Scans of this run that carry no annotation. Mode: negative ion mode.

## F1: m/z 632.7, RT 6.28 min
mz_values = np.array([126.9, 473.8, 550.7, 550.8, 551.7, 552.7, 554.7])
intensity_values = np.array([23, 24, 33, 42, 23, 100, 43])

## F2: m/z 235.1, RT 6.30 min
mz_values = np.array([177.1])
intensity_values = np.array([100])

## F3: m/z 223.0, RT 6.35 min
mz_values = np.array([222.2])
intensity_values = np.array([100])

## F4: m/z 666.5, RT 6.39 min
mz_values = np.array([200.1, 424.7])
intensity_values = np.array([100, 95])

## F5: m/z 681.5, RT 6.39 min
mz_values = np.array([126.9, 240.9, 442.7])
intensity_values = np.array([100, 63, 49])

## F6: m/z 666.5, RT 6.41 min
mz_values = np.array([126.9, 346.8, 426.7, 585.2, 588.6])
intensity_values = np.array([68, 65, 100, 74, 73])

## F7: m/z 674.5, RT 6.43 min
mz_values = np.array([116.9, 159.8, 416.7, 418.7, 498.6, 500.6])
intensity_values = np.array([92, 100, 88, 51, 75, 54])

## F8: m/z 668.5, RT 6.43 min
mz_values = np.array([116.9, 250.8])
intensity_values = np.array([100, 75])

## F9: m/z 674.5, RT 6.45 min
mz_values = np.array([126.9, 159.8, 160.8, 252.8, 296.8, 298.8, 416.7, 418.7, 428.7, 498.6, 499.7, 594.6])
intensity_values = np.array([100, 38, 50, 51, 55, 42, 41, 66, 38, 65, 51, 36])

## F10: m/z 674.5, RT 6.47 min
mz_values = np.array([116.9, 126.9, 252.8, 338.8, 498.7, 500.6, 514.7, 516.7, 579.6, 592.6])
intensity_values = np.array([89, 100, 66, 93, 77, 59, 96, 77, 53, 55])

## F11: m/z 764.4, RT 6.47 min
mz_values = np.array([126.9, 172.8, 182.1, 182.8, 214.8, 396.8, 398.8, 412.7, 414.7, 478.7, 480.7, 556.6, 558.6, 560.6, 636.5, 637.5, 638.5, 639.5, 640.5])
intensity_values = np.array([33, 20, 19, 24, 20, 63, 20, 18, 35, 43, 40, 47, 32, 19, 33, 25, 100, 26, 91])

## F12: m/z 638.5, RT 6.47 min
mz_values = np.array([126.9])
intensity_values = np.array([100])

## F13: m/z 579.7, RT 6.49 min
mz_values = np.array([126.9])
intensity_values = np.array([100])

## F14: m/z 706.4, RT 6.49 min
mz_values = np.array([126.9, 250.8, 252.7, 254.7, 370.7, 374.7, 452.7, 454.6, 454.7])
intensity_values = np.array([100, 40, 56, 42, 36, 24, 42, 33, 28])

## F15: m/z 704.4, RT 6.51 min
mz_values = np.array([182.8, 186.9, 250.8, 252.8, 254.7, 290.8, 370.7, 372.8, 384.8, 386.7, 388.8, 450.7, 452.7, 454.7, 589.6])
intensity_values = np.array([32, 36, 62, 92, 40, 42, 51, 34, 85, 53, 34, 62, 100, 34, 36])

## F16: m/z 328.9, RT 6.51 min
mz_values = np.array([313.3])
intensity_values = np.array([100])

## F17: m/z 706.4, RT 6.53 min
mz_values = np.array([126.9, 230.8, 252.7, 370.7, 374.8, 452.7, 454.7, 544.8])
intensity_values = np.array([100, 39, 66, 55, 82, 61, 48, 42])

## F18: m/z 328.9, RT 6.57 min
mz_values = np.array([172.8, 328.9])
intensity_values = np.array([100, 66])

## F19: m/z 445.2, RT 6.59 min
mz_values = np.array([126.9, 140.9, 280.8, 302.8])
intensity_values = np.array([100, 56, 63, 50])

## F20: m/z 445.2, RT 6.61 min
mz_values = np.array([138.9, 331.1, 379.2])
intensity_values = np.array([100, 93, 91])

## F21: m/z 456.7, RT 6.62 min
mz_values = np.array([126.9, 160.8])
intensity_values = np.array([100, 88])

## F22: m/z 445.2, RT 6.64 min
mz_values = np.array([126.9])
intensity_values = np.array([100])

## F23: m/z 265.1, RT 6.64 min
mz_values = np.array([265.2])
intensity_values = np.array([100])

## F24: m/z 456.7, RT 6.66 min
mz_values = np.array([220.9, 350.9])
intensity_values = np.array([100, 93])

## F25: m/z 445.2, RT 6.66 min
mz_values = np.array([277.2])
intensity_values = np.array([100])

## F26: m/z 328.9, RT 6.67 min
mz_values = np.array([172.8])
intensity_values = np.array([100])

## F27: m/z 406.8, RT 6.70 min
mz_values = np.array([160.8, 328.9])
intensity_values = np.array([52, 100])

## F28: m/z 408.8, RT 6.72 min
mz_values = np.array([330.9])
intensity_values = np.array([100])

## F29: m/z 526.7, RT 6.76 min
mz_values = np.array([126.9, 484.8])
intensity_values = np.array([100, 5])

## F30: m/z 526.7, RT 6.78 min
mz_values = np.array([113.5, 126.9, 276.8])
intensity_values = np.array([6, 100, 7])

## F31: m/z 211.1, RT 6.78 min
mz_values = np.array([154.1])
intensity_values = np.array([100])

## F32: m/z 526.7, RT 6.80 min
mz_values = np.array([126.9, 276.8, 364.9, 405.0])
intensity_values = np.array([100, 5, 5, 8])

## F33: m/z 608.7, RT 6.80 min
mz_values = np.array([126.9, 376.7])
intensity_values = np.array([100, 61])

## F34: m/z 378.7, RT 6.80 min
mz_values = np.array([188.9])
intensity_values = np.array([100])

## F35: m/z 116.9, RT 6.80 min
mz_values = np.array([116.9])
intensity_values = np.array([100])

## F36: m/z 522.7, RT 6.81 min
mz_values = np.array([126.9])
intensity_values = np.array([100])

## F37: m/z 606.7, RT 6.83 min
mz_values = np.array([126.9, 310.8])
intensity_values = np.array([100, 17])

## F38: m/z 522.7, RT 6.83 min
mz_values = np.array([126.9, 255.2])
intensity_values = np.array([100, 63])

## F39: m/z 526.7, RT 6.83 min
mz_values = np.array([126.9, 160.8, 203.0])
intensity_values = np.array([100, 8, 12])

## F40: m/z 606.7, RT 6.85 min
mz_values = np.array([126.9, 311.2, 499.2])
intensity_values = np.array([100, 90, 98])

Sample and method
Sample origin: Asparagopsis taxiformis
Instrument: Bruker timsTOF
Preparation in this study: Freeze-dried biomass extracted with DCM:MeOH 2:1, fractionated by VLC (B', D', F', H', I'); Kinetex C18 reversed phase, water/acetonitrile with formic acid gradient, timsTOF Pro 2, negative ESI, DDA.
This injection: sampling year: 2023; time: Summer; material: gametophyte thalli; fractiontype: F'
Title: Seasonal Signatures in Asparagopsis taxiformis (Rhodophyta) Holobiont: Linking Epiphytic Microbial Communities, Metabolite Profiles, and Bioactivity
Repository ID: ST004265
